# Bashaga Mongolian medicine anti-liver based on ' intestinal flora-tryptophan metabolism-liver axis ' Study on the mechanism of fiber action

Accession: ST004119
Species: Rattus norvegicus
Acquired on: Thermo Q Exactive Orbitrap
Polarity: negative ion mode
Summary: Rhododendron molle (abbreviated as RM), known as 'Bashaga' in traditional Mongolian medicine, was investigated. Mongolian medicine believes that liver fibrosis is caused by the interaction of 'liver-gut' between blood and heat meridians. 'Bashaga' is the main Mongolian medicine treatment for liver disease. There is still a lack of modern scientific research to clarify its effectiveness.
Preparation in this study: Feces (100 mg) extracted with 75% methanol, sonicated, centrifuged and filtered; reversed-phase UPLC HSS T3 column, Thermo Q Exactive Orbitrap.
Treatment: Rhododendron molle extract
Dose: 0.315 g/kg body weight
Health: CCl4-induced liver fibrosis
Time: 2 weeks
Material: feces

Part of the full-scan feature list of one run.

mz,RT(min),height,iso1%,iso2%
168.077,1.74,9.8e4,-,-
174.076,1.74,9.7e4,-,-
152.011,1.74,8.8e4,-,-
519.156,1.74,8.7e4,-,-
309.076,1.74,8.5e4,-,-
252.099,1.74,8.4e4,-,-
268.050,1.74,8.2e4,-,-
216.098,1.74,8.1e4,-,-
428.140,1.74,8.0e4,-,-
459.136,1.74,8.0e4,-,-
247.093,1.74,8.0e4,-,-
170.045,1.74,7.6e4,-,-
231.098,1.74,7.5e4,-,-
225.099,1.74,7.5e4,-,-
209.066,1.74,7.4e4,-,-
183.032,1.74,7.4e4,-,-
269.034,1.74,7.3e4,-,-
164.001,1.74,7.2e4,-,-
374.094,1.74,6.9e4,-,-
250.050,1.74,6.9e4,-,-
267.099,1.74,6.7e4,-,-
250.039,1.74,6.6e4,-,-
486.158,1.74,6.5e4,-,-
266.034,1.74,6.5e4,-,-
302.992,1.74,6.5e4,-,-
364.173,1.74,6.4e4,-,-
290.088,1.74,6.3e4,-,-
176.056,1.74,6.3e4,-,-
325.034,1.74,6.2e4,-,-
232.039,1.74,6.2e4,-,-
440.025,1.74,6.0e4,-,-
214.083,1.74,5.7e4,-,-
253.002,1.74,5.7e4,-,-
235.046,1.74,5.7e4,-,-
299.136,1.74,5.7e4,-,-
536.147,1.74,5.6e4,-,-
262.057,1.74,5.6e4,-,-
827.267,1.74,5.6e4,-,-
201.087,1.74,5.6e4,-,-
401.215,1.74,5.6e4,-,-
345.974,1.74,5.5e4,-,-
289.104,1.74,5.4e4,-,-
327.130,1.74,5.4e4,-,-
267.072,1.74,5.3e4,-,-
514.189,1.74,5.2e4,-,-
146.056,1.74,5.1e4,-,-
439.157,1.74,5.1e4,-,-
264.029,1.74,5.1e4,-,-
261.109,1.74,5.1e4,-,-
174.040,1.74,5.0e4,-,-
616.118,1.74,4.9e4,-,-
189.062,1.74,4.9e4,-,-
365.156,1.74,4.8e4,-,-
337.079,1.74,4.8e4,-,-
245.078,1.74,4.8e4,-,-
232.082,1.74,4.8e4,-,-
278.045,1.74,4.7e4,-,-
234.061,1.74,4.7e4,-,-
164.985,1.74,4.6e4,-,-
262.093,1.74,4.6e4,-,-
184.072,1.74,4.6e4,-,-
303.120,1.74,4.6e4,-,-
239.115,1.74,4.5e4,-,-
711.220,1.74,4.5e4,-,-
329.055,1.74,4.5e4,-,-
204.051,1.74,4.4e4,-,-
207.050,1.74,4.4e4,-,-
335.146,1.74,4.3e4,-,-
292.140,1.74,4.1e4,-,-
195.040,1.74,4.0e4,-,-
371.119,1.74,4.0e4,-,-
171.077,1.74,3.9e4,-,-
323.099,1.74,3.9e4,-,-
647.204,1.74,3.9e4,-,-
278.124,1.74,3.8e4,-,-
297.120,1.74,3.8e4,-,-
190.071,1.74,3.8e4,-,-
257.125,1.74,3.8e4,-,-
160.024,1.74,3.7e4,-,-
398.193,1.74,3.6e4,-,-
635.203,1.74,3.5e4,-,-
218.103,1.74,3.5e4,-,-
248.078,1.74,3.5e4,-,-
144.029,1.74,3.4e4,-,-
327.204,1.74,3.4e4,-,-
248.114,1.74,3.4e4,-,-
281.045,1.74,3.4e4,-,-
296.081,1.74,3.3e4,-,-
129.018,1.74,3.1e4,-,-
313.114,1.74,3.0e4,-,-
163.060,1.74,3.0e4,-,-
182.056,1.78,1.6e5,-,-
306.113,1.78,1.4e5,-,-
301.984,1.78,1.1e5,-,-
266.063,1.78,1.1e5,-,-
234.019,1.78,1.0e5,-,-
428.153,1.78,1.0e5,-,-
188.092,1.78,8.8e4,-,-
105.018,1.78,7.9e4,-,-
171.040,1.78,7.8e4,-,-
435.198,1.78,7.6e4,-,-
327.932,1.78,7.1e4,-,-
473.151,1.78,6.3e4,-,-
138.066,1.78,5.8e4,-,-
288.120,1.78,5.2e4,-,-
401.131,1.78,4.5e4,-,-
292.104,1.78,4.3e4,-,-
159.975,1.78,4.3e4,-,-
238.039,1.78,4.3e4,-,-
245.114,1.78,4.2e4,-,-
218.066,1.78,4.1e4,-,-
329.929,1.78,4.1e4,-,-
206.103,1.78,4.0e4,-,-
338.109,1.81,7.9e4,-,-
188.894,1.81,3.1e4,-,-
214.879,1.85,3.3e5,-,-
146.965,1.85,3.3e5,-,-
168.886,1.85,1.4e5,-,-
216.876,1.85,9.0e4,-,-
186.897,1.85,8.5e4,-,-
170.883,1.85,4.5e4,-,-
219.845,1.85,4.0e4,-,-
287.926,1.85,3.3e4,-,-
224.826,1.88,5.4e5,-,-
209.948,1.88,4.4e5,12,13
195.905,1.88,3.7e5,-,-
226.823,1.88,1.8e5,-,-
224.908,1.88,1.3e5,-,-
213.916,1.88,8.3e4,-,-
213.883,1.88,5.0e4,-,-
197.906,1.88,4.3e4,-,-
129.975,1.88,3.0e4,-,-
247.892,1.92,2.1e5,12,28
240.902,1.92,1.7e5,-,-
207.918,1.92,1.6e5,-,-
102.947,1.92,1.4e5,-,-
163.928,1.92,1.4e5,-,-
173.925,1.92,1.0e5,-,-
163.896,1.92,8.0e4,-,-
180.918,1.92,5.4e4,-,-
157.900,1.92,4.5e4,-,-
268.920,1.92,4.3e4,-,-
196.926,1.92,4.0e4,-,-
220.834,1.92,3.9e4,-,-
247.899,1.92,3.6e4,-,-
251.846,1.96,4.0e5,-,-
190.928,1.96,3.5e5,-,-
225.926,1.96,1.6e5,-,-
208.936,1.96,8.0e4,-,-
196.884,1.96,7.9e4,-,-
226.909,1.96,7.3e4,-,-
218.876,1.96,7.2e4,-,-
104.927,1.96,6.7e4,-,-
253.843,1.96,6.7e4,-,-
362.875,1.96,5.4e4,-,-
263.866,1.96,5.4e4,-,-
129.935,1.96,5.3e4,-,-
192.958,1.96,4.7e4,-,-
291.884,1.96,4.7e4,-,-
320.886,1.96,4.3e4,-,-
295.831,1.96,4.1e4,-,-
250.846,1.96,3.9e4,-,-
184.914,1.96,3.9e4,-,-
144.942,1.96,3.8e4,-,-
152.894,1.96,3.6e4,-,-
290.854,1.96,3.5e4,-,-
336.859,1.96,3.4e4,-,-
209.918,1.96,3.4e4,-,-
295.843,1.96,3.3e4,-,-
200.880,1.96,3.3e4,-,-
200.850,1.96,3.2e4,-,-
164.835,1.96,3.0e4,-,-
263.876,1.96,3.0e4,-,-
159.886,1.96,3.0e4,-,-
307.856,1.99,2.4e5,-,-
191.945,1.99,1.3e5,-,-
127.869,1.99,9.4e4,-,-
205.860,1.99,7.2e4,-,-
244.897,1.99,7.0e4,-,-
182.918,1.99,6.8e4,-,-
187.850,1.99,6.8e4,-,-
309.856,1.99,6.5e4,-,-
217.853,1.99,6.0e4,-,-
259.835,1.99,5.8e4,-,-
205.915,1.99,5.5e4,-,-
230.874,1.99,5.5e4,-,-
242.887,1.99,5.4e4,-,-
233.856,1.99,5.3e4,-,-
177.844,1.99,5.3e4,-,-
197.902,1.99,5.0e4,-,-
178.915,1.99,4.5e4,-,-
172.863,1.99,4.4e4,-,-
241.882,1.99,4.4e4,-,-
246.864,1.99,4.2e4,-,-
197.889,1.99,4.1e4,-,-
214.859,1.99,3.3e4,-,-
228.904,1.99,3.3e4,-,-
218.853,1.99,3.1e4,-,-
341.836,1.99,3.0e4,-,-
259.877,2.02,1.9e5,-,-
125.872,2.02,1.5e5,-,-
258.902,2.02,1.2e5,-,-
231.931,2.02,1.1e5,-,-
303.887,2.02,9.1e4,-,-
235.843,2.02,7.8e4,-,-
241.911,2.02,7.7e4,-,-
189.865,2.02,7.5e4,-,-
198.936,2.02,6.7e4,-,-
233.879,2.02,6.6e4,-,-
118.931,2.02,4.9e4,-,-
206.824,2.02,3.7e4,-,-
233.843,2.02,3.5e4,-,-
249.849,2.06,6.2e5,-,-
146.938,2.06,5.9e5,2,-
276.868,2.06,4.0e5,-,-
122.893,2.06,3.2e5,-,-
205.839,2.06,1.9e5,-,-
207.836,2.06,1.8e5,-,-
231.882,2.06,1.7e5,-,-
224.921,2.06,1.4e5,-,-
232.858,2.06,1.3e5,-,-
278.865,2.06,1.3e5,-,-
146.922,2.06,1.1e5,-,-
286.896,2.06,9.6e4,-,-
204.863,2.06,9.2e4,-,-
234.855,2.06,8.8e4,-,-
215.868,2.06,8.1e4,-,-
205.852,2.06,6.8e4,-,-
278.841,2.06,6.7e4,-,-
163.913,2.06,6.4e4,-,-
159.859,2.06,6.3e4,-,-
209.833,2.06,6.3e4,-,-
261.875,2.06,5.9e4,-,-
163.846,2.06,5.8e4,-,-
214.892,2.06,5.7e4,-,-
161.849,2.06,5.7e4,-,-
217.865,2.06,5.6e4,-,-
179.841,2.06,5.2e4,-,-
189.850,2.06,5.1e4,-,-
232.939,2.06,4.8e4,-,-
326.846,2.06,4.8e4,-,-
163.940,2.06,4.8e4,-,-
217.860,2.06,4.7e4,-,-
116.931,2.06,4.3e4,-,-
187.873,2.06,3.8e4,-,-
118.997,2.06,3.8e4,-,-
183.912,2.06,3.7e4,-,-
171.865,2.06,3.5e4,-,-
165.908,2.06,2.9e4,-,-
133.013,2.10,2.0e5,-,-
157.862,2.10,1.2e5,-,-
216.880,2.10,1.0e5,-,-
324.846,2.10,1.0e5,-,-
278.853,2.10,8.3e4,-,-
180.830,2.10,6.1e4,-,-
192.928,2.10,5.3e4,-,-
153.022,2.10,4.4e4,-,-
257.856,2.10,4.3e4,-,-
316.778,2.10,4.3e4,-,-
297.827,2.10,4.1e4,-,-
251.822,2.10,3.7e4,-,-
210.088,2.17,2.4e5,-,-
188.912,2.17,5.7e4,-,-
310.014,2.17,4.3e4,-,-
112.998,2.17,3.3e4,-,-
216.853,2.19,3.2e5,-,-
209.012,2.19,1.1e5,-,-
203.845,2.19,9.8e4,-,-
188.858,2.19,8.1e4,-,-
142.875,2.19,4.8e4,-,-
187.904,2.19,3.1e4,-,-
106.942,2.19,3.1e4,-,-
245.971,2.23,2.0e5,-,-
270.911,2.23,9.5e4,-,-
206.860,2.23,7.3e4,-,-
290.968,2.23,5.9e4,-,-
297.929,2.23,5.9e4,-,-
116.034,2.23,4.9e4,-,-
228.968,2.23,4.8e4,-,-
244.962,2.23,4.5e4,-,-
105.935,2.23,3.1e4,-,-
310.864,2.23,3.1e4,-,-
324.948,2.27,7.3e4,-,-
272.908,2.27,4.7e4,-,-
288.953,2.27,4.6e4,-,-
262.961,2.27,3.2e4,-,-
262.002,2.30,1.9e5,-,-
322.114,2.30,1.0e5,-,-
260.994,2.30,5.2e4,-,-
278.992,2.30,4.9e4,-,-
116.923,2.30,4.5e4,-,-
207.050,2.30,4.2e4,-,-
297.983,2.30,4.0e4,-,-
206.103,2.30,3.8e4,-,-
215.996,2.30,3.6e4,-,-
247.853,2.30,3.4e4,-,-
273.947,2.30,3.4e4,-,-
222.829,2.34,5.2e5,-,-
103.919,2.34,2.3e5,-,-
176.836,2.34,1.9e5,-,-
203.855,2.34,1.0e5,-,-
177.483,2.34,5.5e4,-,-
149.912,2.34,5.1e4,-,-
355.975,2.37,7.4e4,-,-
182.045,2.37,4.5e4,-,-
151.006,2.37,3.2e4,-,-
202.028,2.40,4.9e5,7,-
188.001,2.40,4.7e5,6,-
244.939,2.40,1.2e5,-,-
204.087,2.40,8.3e4,-,-
178.017,2.40,7.3e4,-,-
200.997,2.40,6.4e4,-,-
335.146,2.40,5.5e4,-,-
163.006,2.40,5.4e4,-,-
333.130,2.40,4.6e4,-,-
289.937,2.40,3.6e4,-,-
231.894,2.40,3.5e4,-,-
165.022,2.40,3.4e4,-,-
261.942,2.40,3.2e4,-,-
250.998,2.40,2.9e4,-,-
243.062,2.44,6.4e5,10,-
236.023,2.44,4.6e5,5,-
399.114,2.44,3.3e5,-,-
245.078,2.44,2.1e5,-,-
187.108,2.44,2.0e5,-,-
227.936,2.44,1.9e5,-,-
218.103,2.44,1.8e5,-,-
225.091,2.44,1.5e5,-,-
497.199,2.44,1.5e5,-,-
184.072,2.44,1.5e5,-,-
150.041,2.44,1.5e5,-,-
101.023,2.44,1.3e5,-,-
140.082,2.44,1.3e5,-,-
306.113,2.44,1.3e5,-,-
233.972,2.44,1.2e5,-,-
139.050,2.44,1.1e5,-,-
187.072,2.44,1.1e5,-,-
153.029,2.44,1.0e5,-,-
473.151,2.44,9.4e4,-,-
163.060,2.44,8.2e4,-,-
337.071,2.44,7.9e4,-,-
200.949,2.44,7.6e4,-,-
312.055,2.44,7.4e4,-,-
208.028,2.44,7.0e4,-,-
228.062,2.44,6.9e4,-,-
321.130,2.44,6.6e4,-,-
309.040,2.44,6.4e4,-,-
318.130,2.44,6.2e4,-,-
519.156,2.44,5.6e4,-,-
536.146,2.44,5.5e4,-,-
277.039,2.44,5.2e4,-,-
198.088,2.44,5.2e4,-,-
228.099,2.44,5.1e4,-,-
261.929,2.44,4.9e4,-,-
185.045,2.44,4.8e4,-,-
681.208,2.44,4.4e4,-,-
327.096,2.44,4.3e4,-,-
698.199,2.44,4.1e4,-,-
242.078,2.44,4.1e4,-,-
223.082,2.44,3.9e4,-,-
503.162,2.44,3.8e4,-,-
267.018,2.44,3.6e4,-,-
218.067,2.44,3.3e4,-,-
344.864,2.44,3.1e4,-,-
311.098,2.44,3.1e4,-,-
291.084,2.44,3.0e4,-,-
305.135,2.47,8.0e4,-,-
305.081,2.47,7.2e4,-,-
262.130,2.47,5.0e4,-,-
171.946,2.47,3.5e4,-,-
256.950,2.47,3.4e4,-,-
172.097,2.47,3.3e4,-,-
635.204,2.51,7.8e4,35,-
261.145,2.51,6.8e4,-,-
205.028,2.55,1.6e5,-,-
280.104,2.55,1.2e5,-,-
236.067,2.55,4.7e4,-,-
275.125,2.58,1.7e5,-,-
174.040,2.58,1.2e5,-,-
148.043,2.58,1.2e5,-,-
293.974,2.58,9.6e4,-,-
143.045,2.58,9.5e4,-,-
281.125,2.58,4.5e4,-,-
292.966,2.58,3.9e4,-,-
256.003,2.58,3.1e4,-,-
247.130,2.58,3.0e4,-,-
122.023,2.61,4.3e5,-,-
161.913,2.61,4.0e5,-,-
114.933,2.61,2.9e5,-,-
261.851,2.61,2.3e5,-,-
137.034,2.61,2.2e5,-,-
221.949,2.61,2.0e5,-,-
179.935,2.61,1.2e5,-,-
175.071,2.61,1.1e5,-,-
145.930,2.61,8.4e4,-,-
132.065,2.61,8.0e4,-,-
267.955,2.61,7.4e4,-,-
269.906,2.61,7.3e4,-,-
262.858,2.61,7.1e4,-,-
200.858,2.61,6.3e4,-,-
